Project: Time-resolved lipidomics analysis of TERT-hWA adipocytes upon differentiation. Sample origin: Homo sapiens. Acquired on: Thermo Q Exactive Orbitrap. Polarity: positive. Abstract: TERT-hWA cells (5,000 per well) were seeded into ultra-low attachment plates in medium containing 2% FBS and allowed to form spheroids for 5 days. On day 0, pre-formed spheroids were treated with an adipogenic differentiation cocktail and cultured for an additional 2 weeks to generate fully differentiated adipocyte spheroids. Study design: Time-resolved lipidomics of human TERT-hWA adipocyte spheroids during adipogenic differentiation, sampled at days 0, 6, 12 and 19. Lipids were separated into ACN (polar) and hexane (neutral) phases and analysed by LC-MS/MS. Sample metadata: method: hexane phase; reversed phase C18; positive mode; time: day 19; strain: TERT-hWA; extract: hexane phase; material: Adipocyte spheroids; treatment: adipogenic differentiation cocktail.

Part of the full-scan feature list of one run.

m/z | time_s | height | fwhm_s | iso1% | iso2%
384.3475 | 1438 | 4.2e4 | 24 | - | -
288.2537 | 1438 | 3.9e4 | 35 | - | -
981.8252 | 1440 | 7.2e4 | 16 | - | -
334.8374 | 1440 | 5.2e4 | 94 | - | -
777.8137 | 1440 | 4.8e4 | 100 | - | -
355.2892 | 1440 | 4.7e4 | 27 | - | -
773.2753 | 1440 | 4.5e4 | 29 | - | -
430.2443 | 1445 | 9.9e4 | 302 | - | -
332.2798 | 1445 | 7.5e4 | 665 | - | -
286.2016 | 1445 | 5.1e4 | 19 | - | -
368.2922 | 1445 | 4.8e4 | 112 | - | -
289.1416 | 1445 | 3.7e4 | 16 | - | -
362.2163 | 1448 | 3.6e4 | 24 | - | -
616.8165 | 1451 | 9.3e4 | 318 | - | -
507.8601 | 1451 | 4.2e4 | 26 | - | -
485.3598 | 1451 | 3.8e4 | 34 | - | -
810.7524 | 1453 | 4.7e4 | 24 | - | -
280.1757 | 1453 | 4.1e4 | 24 | - | -
361.8565 | 1453 | 4.0e4 | 26 | - | -
330.2641 | 1453 | 3.9e4 | 42 | - | -
577.5396 | 1456 | 8.1e4 | 326 | - | -
255.1207 | 1456 | 5.2e4 | 47 | - | -
328.2485 | 1456 | 4.0e4 | 50 | - | -
674.7756 | 1461 | 4.9e4 | 26 | - | -
274.1886 | 1461 | 3.9e4 | 19 | - | -
939.8365 | 1464 | 2.4e5 | 16 | 72 | -
402.3584 | 1464 | 4.5e4 | 79 | - | -
372.1364 | 1464 | 4.1e4 | 21 | - | -
263.6847 | 1466 | 4.8e4 | 13 | - | -
257.2114 | 1466 | 4.3e4 | 61 | - | -
300.2538 | 1466 | 4.1e4 | 21 | - | -
341.2672 | 1469 | 4.2e4 | 29 | - | -
326.3421 | 1469 | 4.2e4 | 26 | - | -
284.2223 | 1469 | 4.1e4 | 45 | - | -
266.1966 | 1469 | 3.8e4 | 16 | - | -
320.2436 | 1472 | 4.4e4 | 42 | - | -
462.1473 | 1474 | 6.6e4 | 175 | - | -
283.1756 | 1474 | 5.5e4 | 122 | - | -
304.3003 | 1474 | 5.1e4 | 80 | - | -
555.1773 | 1474 | 4.1e4 | 16 | - | -
570.4374 | 1477 | 2.2e5 | 267 | - | -
908.8650 | 1477 | 6.3e4 | 26 | - | -
680.8674 | 1477 | 5.2e4 | 116 | - | -
256.0796 | 1477 | 4.1e4 | 18 | - | -
751.5631 | 1477 | 4.1e4 | 34 | - | -
351.0997 | 1480 | 1.6e5 | 294 | - | -
422.3269 | 1480 | 1.2e5 | 649 | - | -
406.7862 | 1480 | 4.9e4 | 76 | - | -
316.2122 | 1480 | 4.5e4 | 79 | - | -
297.1689 | 1480 | 4.1e4 | 11 | - | -
288.2536 | 1480 | 3.9e4 | 24 | - | -
385.2923 | 1482 | 5.5e4 | 66 | - | -
334.1864 | 1482 | 4.6e4 | 45 | - | -
761.2213 | 1482 | 4.2e4 | 48 | - | -
464.2930 | 1482 | 3.7e4 | 37 | - | -
563.8224 | 1485 | 6.6e4 | 299 | - | -
271.0332 | 1485 | 6.1e4 | 226 | - | -
378.2128 | 1485 | 4.7e4 | 87 | - | -
293.1364 | 1485 | 4.0e4 | 16 | - | -
988.9288 | 1488 | 8.7e4 | 26 | 74 | -
363.3111 | 1488 | 4.7e4 | 66 | - | -
666.6882 | 1488 | 4.4e4 | 77 | - | -
269.0747 | 1490 | 6.9e4 | 274 | - | -
762.8211 | 1490 | 4.6e4 | 18 | - | -
266.1966 | 1490 | 3.9e4 | 24 | - | -
993.8838 | 1493 | 8.0e4 | 16 | 65 | -
359.2053 | 1493 | 5.4e4 | 166 | - | -
263.6846 | 1493 | 4.5e4 | 18 | - | -
507.8599 | 1493 | 3.9e4 | 55 | - | -
560.5218 | 1498 | 6.1e4 | 307 | - | -
470.3334 | 1498 | 4.9e4 | 37 | - | -
336.2022 | 1498 | 4.7e4 | 42 | - | -
399.1787 | 1498 | 3.7e4 | 21 | - | -
362.7595 | 1501 | 5.4e4 | 145 | - | -
286.2017 | 1501 | 4.9e4 | 77 | - | -
297.1314 | 1501 | 4.4e4 | 13 | - | -
260.1496 | 1506 | 5.3e4 | 71 | - | -
413.3234 | 1506 | 4.2e4 | 29 | - | -
386.1517 | 1509 | 9.5e4 | 788 | - | -
371.8851 | 1509 | 4.9e4 | 182 | - | -
304.3003 | 1509 | 4.6e4 | 103 | - | -
962.9123 | 1514 | 1.6e5 | 21 | 75 | -
967.8677 | 1516 | 1.2e5 | 18 | 75 | -
497.8316 | 1516 | 5.0e4 | 129 | - | -
585.3765 | 1516 | 4.7e4 | 50 | - | -
674.7752 | 1516 | 4.3e4 | 29 | - | -
825.6959 | 1516 | 4.1e4 | 18 | - | -
612.8797 | 1522 | 7.2e4 | 217 | - | -
304.1758 | 1522 | 4.5e4 | 21 | - | -
326.3421 | 1522 | 4.4e4 | 21 | - | -
588.5532 | 1524 | 6.2e4 | 320 | - | -
369.2977 | 1524 | 4.0e4 | 16 | - | -
352.9833 | 1527 | 6.1e4 | 315 | - | -
454.2935 | 1527 | 5.3e4 | 199 | - | -
429.3196 | 1527 | 5.1e4 | 87 | - | -
317.1943 | 1527 | 4.4e4 | 160 | - | -
415.3165 | 1527 | 4.0e4 | 32 | - | -
311.1845 | 1530 | 5.4e4 | 87 | - | -
276.2174 | 1530 | 5.3e4 | 169 | - | -
310.9133 | 1530 | 4.6e4 | 90 | - | -
278.2694 | 1530 | 4.6e4 | 47 | - | -
305.2455 | 1530 | 4.5e4 | 27 | - | -
256.0797 | 1530 | 4.3e4 | 19 | - | -
339.1419 | 1532 | 5.3e4 | 148 | - | -
332.3316 | 1532 | 4.7e4 | 135 | - | -
936.8972 | 1532 | 4.5e4 | 16 | - | -
289.1778 | 1535 | 5.8e4 | 313 | - | -
384.3474 | 1535 | 4.0e4 | 32 | - | -
284.2224 | 1535 | 3.9e4 | 18 | - | -
823.7590 | 1538 | 4.1e4 | 42 | - | -
368.2648 | 1540 | 5.0e4 | 174 | - | -
702.5378 | 1540 | 4.7e4 | 29 | - | -
326.3422 | 1543 | 5.2e4 | 26 | - | -
274.1886 | 1543 | 4.5e4 | 61 | - | -
293.1365 | 1543 | 3.8e4 | 18 | - | -
527.8670 | 1546 | 4.2e4 | 11 | - | -
553.1985 | 1546 | 3.8e4 | 29 | - | -
327.1785 | 1548 | 4.8e4 | 106 | - | -
363.3110 | 1548 | 4.7e4 | 45 | - | -
297.1687 | 1548 | 4.4e4 | 58 | - | -
338.3421 | 1548 | 4.2e4 | 26 | - | -
821.7435 | 1548 | 4.0e4 | 37 | - | -
328.2485 | 1548 | 3.9e4 | 71 | - | -
320.2435 | 1556 | 4.8e4 | 98 | - | -
377.2690 | 1556 | 4.7e4 | 71 | - | -
432.2813 | 1556 | 4.2e4 | 24 | - | -
358.2508 | 1556 | 4.1e4 | 16 | - | -
399.3474 | 1556 | 3.6e4 | 13 | - | -
369.1891 | 1559 | 4.9e4 | 42 | - | -
585.4498 | 1559 | 4.3e4 | 32 | - | -
330.1702 | 1561 | 4.1e4 | 40 | - | -
297.2791 | 1564 | 5.2e4 | 26 | - | -
429.3195 | 1564 | 5.0e4 | 45 | - | -
270.1124 | 1567 | 4.1e4 | 26 | - | -
368.4255 | 1567 | 4.1e4 | 16 | - | -
263.9356 | 1567 | 4.0e4 | 21 | - | -
568.3257 | 1569 | 4.5e4 | 116 | - | -
316.2122 | 1572 | 5.1e4 | 63 | - | -
670.8384 | 1572 | 5.0e4 | 103 | - | -
702.5373 | 1572 | 4.5e4 | 16 | - | -
309.1314 | 1575 | 4.6e4 | 42 | - | -
330.2640 | 1575 | 4.2e4 | 21 | - | -
287.1474 | 1575 | 4.0e4 | 50 | - | -
281.1365 | 1577 | 4.6e4 | 111 | - | -
719.8553 | 1577 | 4.2e4 | 16 | - | -
356.3892 | 1577 | 4.0e4 | 29 | - | -
478.9274 | 1577 | 4.0e4 | 24 | - | -
672.7781 | 1577 | 4.0e4 | 26 | - | -
504.8494 | 1580 | 5.8e4 | 24 | - | -
468.8727 | 1580 | 4.8e4 | 24 | - | -
256.0795 | 1580 | 4.0e4 | 16 | - | -
394.3015 | 1583 | 7.3e4 | 320 | - | -
602.8508 | 1583 | 7.3e4 | 231 | - | -
355.2820 | 1583 | 5.0e4 | 45 | - | -
335.2561 | 1585 | 5.3e4 | 231 | - | -
264.9288 | 1585 | 4.2e4 | 24 | - | -
272.2225 | 1588 | 5.3e4 | 307 | - | -
277.2160 | 1588 | 3.9e4 | 13 | - | -
258.1705 | 1593 | 5.2e4 | 259 | - | -
264.8529 | 1593 | 4.5e4 | 24 | - | -
267.2687 | 1593 | 4.1e4 | 32 | - | -
310.2006 | 1596 | 5.6e4 | 166 | - | -
458.8443 | 1596 | 3.8e4 | 21 | - | -
409.9181 | 1599 | 3.9e4 | 24 | - | -
341.9302 | 1601 | 5.1e4 | 143 | - | -
332.8402 | 1604 | 7.2e4 | 554 | - | -
429.8440 | 1606 | 5.2e4 | 164 | - | -
827.7093 | 1606 | 5.1e4 | 64 | - | -
300.2171 | 1606 | 5.0e4 | 63 | - | -
583.3786 | 1609 | 5.7e4 | 37 | - | -
355.2820 | 1609 | 5.1e4 | 11 | - | -
527.8670 | 1609 | 5.1e4 | 24 | - | -
320.2070 | 1609 | 4.3e4 | 24 | - | -
272.1859 | 1612 | 1.5e5 | 864 | - | -
626.2374 | 1612 | 8.7e4 | 724 | - | -
562.5207 | 1612 | 8.5e4 | 426 | - | -
513.3717 | 1612 | 7.6e4 | 578 | - | -
520.4374 | 1612 | 5.2e4 | 137 | - | -
281.2110 | 1612 | 4.9e4 | 190 | - | -
311.2947 | 1612 | 4.9e4 | 71 | - | -
399.3475 | 1612 | 4.9e4 | 32 | - | -
699.2566 | 1614 | 1.5e5 | 724 | - | -
290.1601 | 1614 | 5.3e4 | 50 | - | -
647.4600 | 1617 | 3.0e5 | 719 | - | -
624.2371 | 1617 | 2.2e5 | 737 | - | -
702.5372 | 1617 | 4.6e4 | 90 | - | -
256.8509 | 1620 | 1.1e5 | 492 | - | -
334.8374 | 1620 | 6.7e4 | 445 | - | -
266.8500 | 1620 | 5.4e4 | 193 | - | -
323.1470 | 1620 | 5.2e4 | 145 | - | -
295.2631 | 1620 | 4.7e4 | 24 | - | -
279.1941 | 1620 | 4.5e4 | 21 | - | -
275.2585 | 1622 | 2.1e5 | 724 | - | -
256.2637 | 1622 | 1.3e5 | 794 | - | -
370.1290 | 1622 | 1.3e5 | 665 | - | -
531.4782 | 1622 | 1.0e5 | 249 | - | -
320.3163 | 1622 | 7.0e4 | 646 | - | -
773.2757 | 1622 | 5.7e4 | 190 | - | -
264.8529 | 1622 | 5.6e4 | 217 | - | -
519.3609 | 1622 | 5.4e4 | 71 | - | -
